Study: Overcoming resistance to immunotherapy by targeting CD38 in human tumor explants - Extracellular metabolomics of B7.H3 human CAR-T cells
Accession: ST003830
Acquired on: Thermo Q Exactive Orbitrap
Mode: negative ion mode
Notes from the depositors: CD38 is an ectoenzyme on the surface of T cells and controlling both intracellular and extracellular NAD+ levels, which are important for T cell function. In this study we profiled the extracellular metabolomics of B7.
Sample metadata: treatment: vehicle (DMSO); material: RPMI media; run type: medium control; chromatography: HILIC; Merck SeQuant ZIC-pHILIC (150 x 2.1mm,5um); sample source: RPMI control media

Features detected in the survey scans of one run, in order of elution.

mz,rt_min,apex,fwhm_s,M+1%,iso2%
109.040,0.07,8.4e5,5,-,-
132.057,0.09,9.4e5,4,-,-
121.052,0.09,6.0e5,4,-,-
163.062,0.09,5.0e5,5,-,-
148.051,0.09,4.8e5,5,-,-
171.067,0.09,4.8e5,5,-,-
130.041,0.09,3.3e5,5,-,-
120.056,0.09,3.3e5,5,-,-
132.056,0.19,7.0e5,5,-,-
121.052,0.19,6.1e5,5,-,-
121.052,0.27,9.5e5,5,-,-
116.928,0.41,2.4e6,33,-,-
192.911,0.41,2.8e5,91,-,-
122.036,0.45,2.5e6,5,5,-
132.057,0.45,2.5e6,5,-,-
131.036,0.45,2.4e6,5,-,-
121.052,0.45,2.2e6,5,-,-
148.051,0.45,2.0e6,5,-,-
163.062,0.45,1.7e6,5,-,-
134.036,0.45,1.7e6,5,-,-
136.051,0.45,1.6e6,5,-,-
232.924,0.45,1.3e6,5,-,-
175.062,0.45,1.3e6,5,-,-
133.052,0.45,1.3e6,5,-,-
171.067,0.45,1.3e6,5,-,-
118.041,0.45,1.2e6,5,-,-
157.052,0.45,1.2e6,5,-,-
108.020,0.45,9.4e5,5,-,-
119.025,0.45,9.3e5,5,-,-
159.067,0.45,9.2e5,5,-,-
161.047,0.45,8.1e5,5,-,-
179.057,0.45,8.0e5,5,-,-
202.073,0.45,7.8e5,5,-,-
187.062,0.45,7.6e5,5,-,-
125.035,0.45,7.5e5,5,-,-
150.067,0.45,7.5e5,5,-,-
147.067,0.45,7.4e5,5,-,-
149.047,0.45,7.3e5,5,-,-
137.035,0.45,7.2e5,5,-,-
120.056,0.45,7.2e5,5,-,-
130.041,0.45,7.1e5,5,-,-
189.078,0.45,7.0e5,5,-,-
164.046,0.45,7.0e5,5,-,-
111.020,0.45,7.0e5,5,-,-
177.078,0.45,6.9e5,5,-,-
150.031,0.45,6.8e5,5,-,-
124.051,0.45,6.7e5,5,-,-
152.046,0.45,6.7e5,5,-,-
173.047,0.45,6.6e5,5,-,-
160.051,0.45,6.6e5,5,-,-
172.063,0.45,6.6e5,5,-,-
166.062,0.45,6.4e5,5,-,-
121.041,0.45,6.2e5,5,-,-
162.067,0.45,6.2e5,5,-,-
191.057,0.45,6.1e5,5,-,-
186.078,0.45,6.0e5,5,-,-
214.073,0.45,5.6e5,5,-,-
83.025,0.45,5.6e5,45,-,-
198.078,0.45,5.5e5,5,-,-
216.089,0.45,5.5e5,5,-,-
178.062,0.45,5.4e5,5,-,-
146.036,0.45,5.2e5,5,-,-
123.020,0.45,5.0e5,5,-,-
113.035,0.45,4.9e5,5,-,-
138.031,0.45,4.9e5,5,-,-
205.073,0.45,4.8e5,6,-,-
110.036,0.45,4.7e5,5,-,-
95.025,0.45,4.7e5,5,-,-
120.020,0.45,4.5e5,5,-,-
184.063,0.45,4.5e5,5,-,-
133.041,0.45,4.4e5,5,-,-
177.041,0.45,4.3e5,5,-,-
193.073,0.45,4.3e5,7,-,-
151.051,0.45,4.3e5,5,-,-
188.057,0.45,4.2e5,5,-,-
176.046,0.45,4.2e5,5,-,-
139.051,0.45,4.2e5,5,-,-
162.031,0.45,4.1e5,5,-,-
190.073,0.45,4.1e5,5,-,-
160.063,0.45,4.1e5,5,-,-
135.067,0.45,4.1e5,5,-,-
370.869,0.45,4.1e5,7,-,-
140.046,0.45,4.0e5,8,-,-
135.020,0.45,4.0e5,5,-,-
201.078,0.45,3.9e5,5,-,-
135.031,0.45,3.9e5,5,-,-
138.067,0.45,3.9e5,5,-,-
154.062,0.45,3.9e5,5,-,-
173.083,0.45,3.8e5,5,-,-
158.047,0.45,3.8e5,5,-,-
105.046,0.45,3.7e5,5,-,-
159.031,0.45,3.7e5,8,-,-
82.041,0.45,3.7e5,7,-,-
151.062,0.45,3.7e5,6,-,-
228.089,0.45,3.7e5,5,-,-
117.021,0.45,3.7e5,6,-,-
218.068,0.45,3.6e5,8,-,-
200.094,0.45,3.6e5,5,-,-
310.902,0.45,3.6e5,5,-,-
144.056,0.45,3.6e5,5,-,-
126.031,0.45,3.5e5,5,-,-
146.072,0.45,3.5e5,6,-,-
200.057,0.45,3.5e5,5,-,-
127.051,0.45,3.5e5,5,-,-
149.035,0.45,3.4e5,5,-,-
203.057,0.45,3.4e5,5,-,-
147.031,0.45,3.4e5,7,-,-
225.089,0.45,3.4e5,5,-,-
194.939,0.45,3.4e5,5,-,-
292.891,0.45,3.3e5,6,-,-
232.084,0.45,3.3e5,8,-,-
180.041,0.45,3.2e5,5,-,-
94.005,0.45,3.2e5,5,-,-
210.078,0.45,3.2e5,5,-,-
153.030,0.45,3.2e5,5,-,-
217.073,0.45,3.2e5,5,-,-
158.036,0.45,3.1e5,5,-,-
97.041,0.45,3.1e5,7,-,-
190.062,0.45,3.0e5,5,-,-
116.025,0.45,3.0e5,5,-,-
92.025,0.45,2.9e5,8,-,-
196.062,0.45,2.9e5,5,-,-
137.047,0.45,2.9e5,6,-,-
174.078,0.45,2.9e5,6,-,-
114.019,0.45,2.9e5,5,-,-
221.068,0.45,2.8e5,8,-,-
204.089,0.45,2.8e5,7,-,-
189.041,0.45,2.8e5,5,-,-
174.067,0.45,2.8e5,5,-,-
180.078,0.45,2.7e5,5,-,-
185.083,0.45,2.7e5,5,-,-
108.056,0.45,2.7e5,5,-,-
244.084,0.45,2.7e5,10,-,-
194.057,0.45,2.7e5,6,-,-
135.056,0.45,2.7e5,5,-,-
176.057,0.45,2.6e5,5,-,-
155.046,0.45,2.6e5,5,-,-
219.088,0.45,2.6e5,5,-,-
229.084,0.45,2.6e5,5,-,-
220.084,0.45,2.6e5,8,-,-
132.056,0.65,7.8e5,5,-,-
121.052,0.65,5.4e5,5,-,-
166.054,0.66,1.6e6,11,-,-
130.041,0.66,2.6e5,8,-,-
116.928,0.72,2.1e6,31,-,-
132.056,0.76,6.8e5,5,-,-
189.078,0.76,2.8e5,5,-,-
166.054,1.20,2.6e6,70,14,-
134.036,1.20,2.3e6,5,-,-
136.051,1.20,2.2e6,5,-,-
171.067,1.20,2.2e6,5,9,-
133.052,1.20,2.0e6,5,-,-
175.062,1.20,2.0e6,5,-,-
118.041,1.20,2.0e6,5,-,-
157.052,1.20,1.7e6,5,-,-
154.947,1.20,1.6e6,5,-,-
159.067,1.20,1.5e6,5,-,-
108.020,1.20,1.5e6,5,-,-
119.025,1.20,1.4e6,5,-,-
202.073,1.20,1.2e6,5,-,-
147.067,1.20,1.2e6,5,-,-
189.078,1.20,1.2e6,5,-,-
187.062,1.20,1.2e6,5,-,-
137.035,1.20,1.1e6,5,-,-
149.047,1.20,1.1e6,5,-,-
161.047,1.20,1.1e6,5,-,-
186.078,1.20,1.1e6,5,-,-
130.041,1.20,1.1e6,5,-,-
164.046,1.20,1.0e6,5,-,-
120.056,1.20,1.0e6,5,-,-
177.078,1.20,1.0e6,5,-,-
125.035,1.20,1.0e6,5,-,-
179.057,1.20,1.0e6,5,-,-
150.067,1.20,1.0e6,5,-,-
162.067,1.20,1.0e6,5,-,-
152.046,1.20,9.7e5,5,-,-
198.078,1.20,9.6e5,5,-,-
95.980,1.20,9.5e5,41,-,-
160.051,1.20,9.4e5,5,-,-
173.047,1.20,9.3e5,5,-,-
124.051,1.20,9.3e5,5,-,-
121.041,1.20,9.3e5,5,-,-
172.063,1.20,9.2e5,5,-,-
370.869,1.20,9.1e5,6,-,-
214.073,1.20,9.0e5,5,-,-
146.036,1.20,8.9e5,5,-,-
166.062,1.20,8.9e5,5,-,-
310.902,1.20,8.9e5,5,-,-
111.020,1.20,8.9e5,5,-,-
292.891,1.20,8.7e5,5,-,-
98.025,1.20,8.7e5,116,-,-
191.057,1.20,8.2e5,5,-,-
150.031,1.20,8.1e5,5,-,-
194.940,1.20,8.0e5,5,-,-
123.020,1.20,8.0e5,5,-,-
216.089,1.20,7.7e5,5,-,-
190.073,1.20,7.3e5,5,-,-
205.073,1.20,7.3e5,5,-,-
178.062,1.20,7.3e5,5,-,-
176.046,1.20,7.2e5,5,-,-
135.067,1.20,6.9e5,6,-,-
193.073,1.20,6.9e5,5,-,-
113.035,1.20,6.6e5,5,-,-
201.078,1.20,6.6e5,5,-,-
188.057,1.20,6.5e5,5,-,-
120.020,1.20,6.4e5,5,-,-
123.056,1.20,6.4e5,5,-,-
110.036,1.20,6.3e5,5,-,-
158.047,1.20,6.2e5,5,-,-
95.025,1.20,6.2e5,5,-,-
203.057,1.20,6.2e5,5,-,-
228.089,1.20,6.2e5,5,-,-
138.031,1.20,6.1e5,5,-,-
184.062,1.20,6.0e5,5,-,-
225.089,1.20,6.0e5,5,-,-
160.063,1.20,6.0e5,6,-,-
200.094,1.20,5.8e5,5,-,-
140.046,1.20,5.7e5,7,-,-
138.067,1.20,5.7e5,5,-,-
151.051,1.20,5.6e5,5,-,-
210.078,1.20,5.6e5,5,-,-
154.062,1.20,5.5e5,5,-,-
232.084,1.20,5.5e5,7,-,-
144.056,1.20,5.5e5,5,-,-
159.031,1.20,5.5e5,5,-,-
105.046,1.20,5.4e5,5,-,-
151.062,1.20,5.3e5,7,-,-
139.051,1.20,5.3e5,5,-,-
200.057,1.20,5.3e5,5,-,-
117.021,1.20,5.2e5,6,-,-
135.031,1.20,5.2e5,5,-,-
177.042,1.20,5.2e5,5,-,-
162.031,1.20,5.1e5,5,-,-
146.072,1.20,5.1e5,6,-,-
173.957,1.20,5.0e5,5,-,-
135.020,1.20,5.0e5,5,-,-
126.031,1.20,5.0e5,6,-,-
158.036,1.20,4.9e5,5,-,-
147.031,1.20,4.9e5,5,-,-
204.089,1.20,4.9e5,6,-,-
149.035,1.20,4.8e5,5,-,-
218.068,1.20,4.8e5,6,-,-
90.010,1.20,4.8e5,5,-,-
82.041,1.20,4.8e5,5,-,-
108.056,1.20,4.7e5,5,-,-
127.051,1.20,4.5e5,5,-,-
254.906,1.20,4.5e5,8,-,-
199.062,1.20,4.4e5,5,-,-
233.924,1.20,4.4e5,5,-,-
91.030,1.20,4.4e5,8,-,-
243.099,1.20,4.3e5,8,-,-
137.047,1.20,4.3e5,6,-,-
217.073,1.20,4.3e5,8,-,-
241.084,1.20,4.3e5,6,-,-
165.041,1.20,4.2e5,5,-,-
191.094,1.20,4.2e5,5,-,-
92.025,1.20,4.2e5,5,-,-
230.104,1.20,4.2e5,6,-,-
212.094,1.20,4.2e5,6,-,-
183.067,1.20,4.2e5,5,-,-
185.083,1.20,4.1e5,5,-,-
116.025,1.20,4.1e5,5,-,-
174.067,1.20,4.0e5,6,-,-
99.020,1.20,4.0e5,5,-,-
174.078,1.20,4.0e5,6,-,-
211.073,1.20,4.0e5,5,-,-
190.062,1.20,4.0e5,6,-,-
196.063,1.20,4.0e5,5,-,-
93.009,1.20,4.0e5,10,-,-
230.068,1.20,4.0e5,5,-,-
203.093,1.20,3.9e5,6,-,-
220.084,1.20,3.9e5,10,-,-
135.056,1.20,3.9e5,5,-,-
255.100,1.20,3.9e5,10,-,-
141.030,1.20,3.9e5,7,-,-
229.084,1.20,3.8e5,10,-,-
185.047,1.20,3.7e5,5,-,-
226.073,1.20,3.7e5,5,-,-
97.040,1.20,3.7e5,5,-,-
194.057,1.20,3.7e5,5,-,-
182.047,1.20,3.7e5,5,-,-
172.051,1.20,3.6e5,6,-,-
219.088,1.20,3.6e5,11,-,-
176.057,1.20,3.6e5,5,-,-
155.036,1.20,3.6e5,5,-,-
180.041,1.20,3.5e5,6,-,-
165.078,1.20,3.5e5,7,-,-
136.015,1.20,3.5e5,5,-,-
153.030,1.20,3.5e5,5,-,-
189.042,1.20,3.5e5,5,-,-
114.019,1.20,3.4e5,5,-,-
213.089,1.20,3.4e5,7,-,-
180.078,1.20,3.3e5,5,-,-
155.046,1.20,3.3e5,5,-,-
199.073,1.20,3.3e5,10,-,-
240.089,1.20,3.3e5,6,-,-
164.083,1.20,3.3e5,5,-,-
246.099,1.20,3.2e5,8,-,-
167.046,1.20,3.1e5,5,-,-
112.040,1.20,3.1e5,10,-,-
162.078,1.20,3.1e5,10,-,-
156.057,1.20,3.0e5,8,-,-
227.068,1.20,3.0e5,11,-,-
96.009,1.20,3.0e5,14,-,-
112.015,1.20,3.0e5,5,-,-
144.020,1.20,3.0e5,5,-,-
139.015,1.20,3.0e5,5,-,-
161.083,1.20,3.0e5,6,-,-
215.057,1.20,3.0e5,5,-,-
192.078,1.20,2.9e5,10,-,-
212.058,1.20,2.9e5,5,-,-
223.073,1.20,2.9e5,6,-,-
174.954,1.20,2.9e5,5,-,-
126.019,1.20,2.9e5,5,-,-
188.046,1.20,2.8e5,5,-,-
143.036,1.20,2.8e5,8,-,-
81.046,1.20,2.7e5,73,-,-
257.115,1.20,2.7e5,11,-,-
242.104,1.20,2.7e5,5,-,-
253.084,1.20,2.7e5,7,-,-
237.089,1.20,2.7e5,6,-,-
169.052,1.20,2.7e5,5,-,-
192.041,1.20,2.7e5,5,-,-
215.068,1.20,2.7e5,6,-,-
170.047,1.20,2.7e5,7,-,-
219.052,1.20,2.6e5,7,-,-
216.052,1.20,2.6e5,6,-,-
174.042,1.20,2.6e5,10,-,-
213.078,1.20,2.6e5,6,-,-
137.940,1.44,1.2e6,93,4,16
287.142,1.58,2.2e6,12,31,-
915.602,1.58,2.9e5,10,-,-
286.134,1.58,2.9e5,14,-,-
489.277,1.60,6.4e5,12,30,-
272.118,1.62,2.4e6,13,23,-
280.134,1.62,1.7e6,13,31,-
145.052,1.62,1.1e6,7,-,-
163.062,1.62,7.6e5,6,-,-
132.056,1.62,7.5e5,6,-,-
697.293,1.62,6.6e5,9,36,-
232.924,1.62,6.1e5,5,-,-
655.422,1.62,4.3e5,9,40,-
465.288,1.64,1.2e6,14,-,-
148.051,1.64,7.3e5,6,-,-
121.052,1.64,7.3e5,6,-,-
136.051,1.64,6.5e5,7,-,-
175.062,1.64,4.4e5,7,-,-
159.067,1.64,4.0e5,8,-,-
108.020,1.64,3.8e5,7,-,-
186.078,1.64,3.7e5,6,-,-
125.035,1.64,3.6e5,7,-,-
149.046,1.64,3.2e5,7,-,-
569.243,1.64,3.1e5,17,-,-
152.046,1.64,2.6e5,8,-,-
820.572,1.64,2.6e5,16,-,-
485.281,1.66,1.5e6,10,30,-
421.226,1.66,9.0e5,14,23,-
258.121,1.66,3.0e5,19,-,-
266.119,1.68,1.1e6,14,46,-
547.260,1.68,6.4e5,14,32,-
255.246,1.68,5.6e5,14,-,-
239.148,1.68,4.6e5,14,28,-
467.304,1.68,4.4e5,16,-,-
499.148,1.68,4.3e5,19,24,-
473.281,1.68,3.1e5,9,47,-
311.295,1.68,3.0e5,9,-,-
868.573,1.68,2.7e5,12,-,-
281.625,1.68,2.6e5,13,-,-
274.123,1.70,2.2e6,14,31,-
327.232,1.70,1.9e6,14,-,-
435.957,1.70,1.1e6,10,-,-
671.143,1.70,5.9e5,14,40,-
280.116,1.70,4.5e5,15,-,-
395.150,1.70,4.2e5,12,-,-
463.225,1.70,3.6e5,10,-,-
479.304,1.70,3.3e5,14,-,-
466.292,1.70,3.3e5,12,-,-
486.135,1.70,3.3e5,9,-,-
222.093,1.70,3.2e5,10,-,-
323.168,1.71,1.0e6,13,-,-
183.011,1.71,7.5e5,13,-,-
329.248,1.71,6.9e5,14,-,-
309.173,1.71,6.0e5,13,-,-
305.248,1.71,5.3e5,13,-,-
221.085,1.71,4.1e5,9,-,-
258.103,1.71,3.8e5,14,32,-
269.248,1.71,3.2e5,13,-,-
115.040,1.71,2.8e5,15,-,-
686.423,1.71,2.8e5,9,-,-
330.251,1.71,2.6e5,12,-,-
265.147,1.73,2.6e6,10,10,6
281.124,1.73,1.2e6,15,-,-
279.232,1.73,1.2e6,13,17,-
451.273,1.73,5.6e5,13,-,-
313.077,1.73,5.2e5,13,-,-
279.163,1.73,3.4e5,12,-,-
241.217,1.73,3.2e5,16,-,-
355.194,1.73,3.0e5,8,-,-
351.161,1.73,3.0e5,15,-,-
260.108,1.73,3.0e5,9,-,-
